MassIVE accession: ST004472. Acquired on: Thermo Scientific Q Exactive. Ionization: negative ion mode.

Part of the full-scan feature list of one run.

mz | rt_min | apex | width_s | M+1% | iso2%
104.069 | 14.37 | 4.4e4 | 14 | - | -
137.892 | 14.37 | 4.3e4 | 17 | - | -
136.891 | 14.39 | 3.2e5 | 20 | - | -
160.949 | 14.39 | 2.4e5 | 30 | - | -
304.134 | 14.39 | 4.9e4 | 19 | - | -
252.039 | 14.39 | 4.7e4 | 23 | - | -
132.900 | 14.39 | 4.7e4 | 20 | - | -
110.072 | 14.41 | 8.4e4 | 23 | - | -
93.046 | 14.44 | 1.4e5 | 31 | - | -
154.940 | 14.44 | 4.0e4 | 27 | - | -
156.928 | 14.46 | 4.0e5 | 9 | - | -
95.980 | 14.46 | 1.2e5 | 28 | - | -
255.013 | 14.46 | 6.5e4 | 17 | - | -
161.944 | 14.46 | 4.3e4 | 17 | - | -
155.059 | 14.49 | 4.6e4 | 19 | - | -
94.951 | 14.49 | 4.1e4 | 28 | - | -
126.859 | 14.49 | 3.9e4 | 34 | - | -
76.970 | 14.51 | 2.2e5 | 30 | - | -
162.939 | 14.51 | 1.3e5 | 14 | - | -
156.005 | 14.51 | 7.7e4 | 23 | - | -
318.864 | 14.51 | 5.7e4 | 11 | - | -
195.905 | 14.53 | 1.3e5 | 17 | - | -
278.929 | 14.53 | 1.1e5 | 7 | - | -
96.969 | 14.53 | 1.0e5 | 33 | - | -
220.887 | 14.53 | 9.2e4 | 9 | - | -
365.051 | 14.53 | 8.3e4 | 23 | - | -
236.918 | 14.53 | 8.0e4 | 7 | - | -
271.998 | 14.53 | 5.3e4 | 21 | - | -
192.911 | 14.53 | 5.0e4 | 16 | - | -
239.039 | 14.56 | 9.5e4 | 10 | - | -
203.028 | 14.56 | 8.2e4 | 10 | - | -
302.890 | 14.56 | 7.0e4 | 4 | - | -
250.145 | 14.56 | 4.2e4 | 142 | - | -
122.024 | 14.56 | 4.1e4 | 7 | - | -
114.976 | 14.56 | 4.1e4 | 11 | - | -
367.046 | 14.56 | 3.9e4 | 16 | - | -
220.944 | 14.58 | 1.6e5 | 8 | - | -
270.003 | 14.58 | 1.6e5 | 23 | - | -
100.985 | 14.58 | 1.4e5 | 10 | - | -
144.975 | 14.58 | 1.0e5 | 7 | - | -
188.905 | 14.58 | 7.0e4 | 23 | - | -
272.883 | 14.58 | 6.5e4 | 10 | - | -
360.932 | 14.58 | 5.2e4 | 6 | - | -
336.971 | 14.58 | 4.0e4 | 6 | - | -
196.983 | 14.60 | 1.7e5 | 10 | - | -
159.939 | 14.60 | 9.9e4 | 6 | - | -
302.947 | 14.60 | 9.0e4 | 8 | - | -
162.960 | 14.60 | 8.3e4 | 6 | - | -
96.977 | 14.60 | 7.9e4 | 26 | - | -
128.045 | 14.60 | 7.4e4 | 103 | - | -
208.020 | 14.60 | 5.9e4 | 4 | - | -
188.939 | 14.60 | 5.6e4 | 6 | - | -
134.865 | 14.60 | 4.8e4 | 9 | - | -
368.919 | 14.60 | 4.2e4 | 6 | - | -
344.958 | 14.63 | 3.0e5 | 8 | - | -
101.981 | 14.63 | 2.4e5 | 6 | - | -
232.979 | 14.63 | 2.0e5 | 6 | - | -
232.924 | 14.63 | 1.3e5 | 4 | - | -
235.953 | 14.63 | 1.1e5 | 4 | - | -
173.957 | 14.63 | 1.1e5 | 6 | - | -
384.950 | 14.63 | 1.0e5 | 7 | - | -
310.935 | 14.63 | 8.8e4 | 7 | - | -
137.035 | 14.63 | 8.0e4 | 43 | - | -
256.995 | 14.63 | 5.6e4 | 10 | - | -
392.937 | 14.63 | 5.1e4 | 6 | - | -
254.961 | 14.63 | 4.9e4 | 7 | - | -
290.023 | 14.63 | 4.4e4 | 7 | - | -
278.986 | 14.65 | 4.2e5 | 11 | - | -
352.945 | 14.65 | 2.3e5 | 8 | - | -
270.942 | 14.65 | 2.2e5 | 7 | - | -
258.986 | 14.65 | 1.4e5 | 10 | - | -
235.181 | 14.65 | 1.3e5 | 8 | - | -
466.953 | 14.65 | 1.1e5 | 6 | - | -
283.028 | 14.65 | 1.1e5 | 15 | - | -
197.993 | 14.65 | 1.1e5 | 6 | - | -
180.932 | 14.65 | 1.0e5 | 10 | - | -
176.044 | 14.65 | 8.1e4 | 18 | - | -
156.998 | 14.65 | 7.9e4 | 11 | - | -
283.022 | 14.65 | 5.7e4 | 7 | - | -
140.798 | 14.65 | 5.4e4 | 6 | - | -
556.943 | 14.65 | 5.2e4 | 6 | - | -
166.983 | 14.67 | 3.9e5 | 18 | - | -
426.960 | 14.67 | 2.6e5 | 8 | - | -
434.948 | 14.67 | 2.6e5 | 8 | - | -
508.963 | 14.67 | 2.1e5 | 10 | - | -
156.001 | 14.67 | 2.1e5 | 33 | - | -
268.041 | 14.67 | 1.3e5 | 8 | - | -
227.004 | 14.67 | 1.3e5 | 8 | - | -
82.002 | 14.67 | 1.2e5 | 10 | - | -
203.032 | 14.67 | 1.2e5 | 25 | - | -
168.066 | 14.67 | 1.1e5 | 7 | - | -
221.154 | 14.67 | 9.1e4 | 7 | - | -
548.956 | 14.67 | 8.1e4 | 4 | - | -
248.996 | 14.67 | 6.6e4 | 7 | - | -
180.037 | 14.70 | 4.3e5 | 11 | - | -
590.967 | 14.70 | 3.2e5 | 10 | - | -
197.048 | 14.70 | 3.1e5 | 11 | - | -
442.992 | 14.70 | 3.1e5 | 10 | - | -
352.212 | 14.70 | 2.3e5 | 15 | - | -
137.027 | 14.70 | 1.8e5 | 6 | - | -
265.074 | 14.70 | 1.7e5 | 8 | - | -
524.994 | 14.70 | 1.4e5 | 8 | - | -
494.969 | 14.70 | 1.4e5 | 7 | - | -
215.014 | 14.70 | 1.4e5 | 10 | - | -
282.057 | 14.70 | 1.3e5 | 12 | - | -
313.171 | 14.70 | 1.3e5 | 10 | - | -
101.006 | 14.70 | 1.3e5 | 11 | - | -
720.949 | 14.70 | 1.2e5 | 10 | - | -
267.090 | 14.70 | 1.1e5 | 14 | - | -
395.174 | 14.70 | 9.5e4 | 12 | - | -
524.966 | 14.70 | 9.1e4 | 17 | - | -
136.991 | 14.70 | 8.8e4 | 120 | - | -
156.027 | 14.70 | 8.7e4 | 8 | - | -
598.954 | 14.72 | 3.9e5 | 15 | - | -
141.041 | 14.72 | 3.5e5 | 7 | - | -
299.006 | 14.72 | 2.9e5 | 22 | - | -
201.020 | 14.72 | 2.7e5 | 10 | - | -
504.970 | 14.72 | 2.3e5 | 10 | - | -
140.996 | 14.72 | 2.0e5 | 7 | - | -
576.972 | 14.72 | 2.0e5 | 15 | - | -
638.947 | 14.72 | 1.6e5 | 10 | - | -
258.047 | 14.72 | 1.1e5 | 29 | - | -
546.472 | 14.72 | 7.1e4 | 12 | - | -
545.972 | 14.74 | 3.9e5 | 11 | - | -
343.001 | 14.74 | 3.1e5 | 19 | - | -
672.969 | 14.74 | 2.4e5 | 10 | - | -
516.950 | 14.74 | 2.2e5 | 10 | - | -
141.047 | 14.74 | 2.1e5 | 6 | - | -
375.178 | 14.74 | 1.9e5 | 21 | - | -
140.990 | 14.74 | 1.8e5 | 15 | - | -
155.032 | 14.74 | 1.7e5 | 11 | - | -
350.044 | 14.74 | 1.5e5 | 7 | - | -
183.013 | 14.74 | 1.2e5 | 14 | - | -
628.978 | 14.74 | 1.2e5 | 10 | - | -
884.955 | 14.74 | 1.1e5 | 17 | - | -
507.006 | 14.74 | 6.8e4 | 12 | - | -
346.010 | 14.74 | 4.5e4 | 10 | - | -
118.969 | 14.77 | 3.3e5 | 12 | - | -
141.037 | 14.77 | 3.2e5 | 8 | - | -
606.969 | 14.77 | 2.5e5 | 14 | - | -
587.475 | 14.77 | 2.2e5 | 11 | - | -
802.953 | 14.77 | 2.1e5 | 12 | - | -
647.971 | 14.77 | 2.0e5 | 7 | - | -
330.999 | 14.77 | 1.4e5 | 11 | - | -
347.019 | 14.79 | 4.3e5 | 19 | - | -
721.958 | 14.79 | 2.6e5 | 18 | - | -
967.966 | 14.79 | 1.8e5 | 30 | - | -
180.931 | 14.79 | 1.5e5 | 21 | - | -
140.910 | 14.79 | 1.0e5 | 14 | - | -
627.018 | 14.79 | 4.8e4 | 11 | - | -
512.986 | 14.81 | 3.8e5 | 14 | - | -
628.477 | 14.81 | 2.7e5 | 12 | - | -
157.011 | 14.81 | 2.1e5 | 10 | - | -
82.003 | 14.81 | 1.6e5 | 6 | - | -
212.090 | 14.81 | 5.1e4 | 11 | - | -
635.990 | 14.83 | 3.3e5 | 10 | - | -
345.219 | 14.83 | 1.8e5 | 15 | - | -
113.993 | 14.83 | 1.8e5 | 10 | - | -
305.077 | 14.83 | 6.4e4 | 11 | - | -
689.474 | 14.83 | 6.3e4 | 15 | - | -
427.298 | 14.83 | 5.9e4 | 11 | - | -
792.482 | 14.86 | 3.6e5 | 16 | - | -
699.000 | 14.86 | 3.3e5 | 8 | - | -
885.963 | 14.86 | 2.7e5 | 8 | - | -
904.983 | 14.86 | 2.6e5 | 13 | - | -
754.973 | 14.86 | 2.1e5 | 22 | - | -
425.004 | 14.86 | 2.1e5 | 18 | - | -
198.975 | 14.86 | 1.9e5 | 8 | - | -
100.009 | 14.86 | 1.9e5 | 11 | - | -
836.976 | 14.86 | 1.8e5 | 10 | - | -
306.198 | 14.86 | 1.6e5 | 8 | - | -
639.954 | 14.86 | 1.6e5 | 8 | - | -
493.491 | 14.86 | 1.4e5 | 15 | - | -
365.031 | 14.86 | 8.7e4 | 10 | - | -
143.075 | 14.86 | 8.3e4 | 17 | - | -
648.473 | 14.86 | 7.1e4 | 14 | - | -
822.981 | 14.88 | 4.4e5 | 15 | - | -
710.479 | 14.88 | 3.4e5 | 19 | - | -
576.997 | 14.88 | 3.4e5 | 17 | - | -
717.017 | 14.88 | 3.2e5 | 8 | - | -
740.978 | 14.88 | 3.0e5 | 19 | - | -
955.986 | 14.88 | 3.0e5 | 12 | - | -
676.992 | 14.88 | 2.9e5 | 17 | - | -
803.961 | 14.88 | 2.5e5 | 7 | 64 | -
381.009 | 14.88 | 2.3e5 | 7 | - | -
444.984 | 14.88 | 2.3e5 | 10 | - | -
701.022 | 14.88 | 1.9e5 | 11 | - | -
305.084 | 14.88 | 1.7e5 | 12 | - | -
511.016 | 14.88 | 8.2e4 | 10 | - | -
673.027 | 14.90 | 3.4e5 | 26 | - | -
731.012 | 14.90 | 3.2e5 | 18 | - | -
647.971 | 14.90 | 3.0e5 | 10 | - | -
874.485 | 14.90 | 3.0e5 | 12 | 55 | -
344.811 | 14.90 | 2.2e5 | 11 | - | -
226.027 | 14.90 | 1.8e5 | 18 | - | -
608.990 | 14.90 | 6.6e4 | 19 | - | -
374.005 | 14.93 | 2.4e5 | 16 | - | -
915.485 | 14.93 | 2.2e5 | 10 | 99 | -
318.068 | 14.93 | 2.1e5 | 10 | - | -
886.465 | 14.93 | 9.3e4 | 17 | - | -
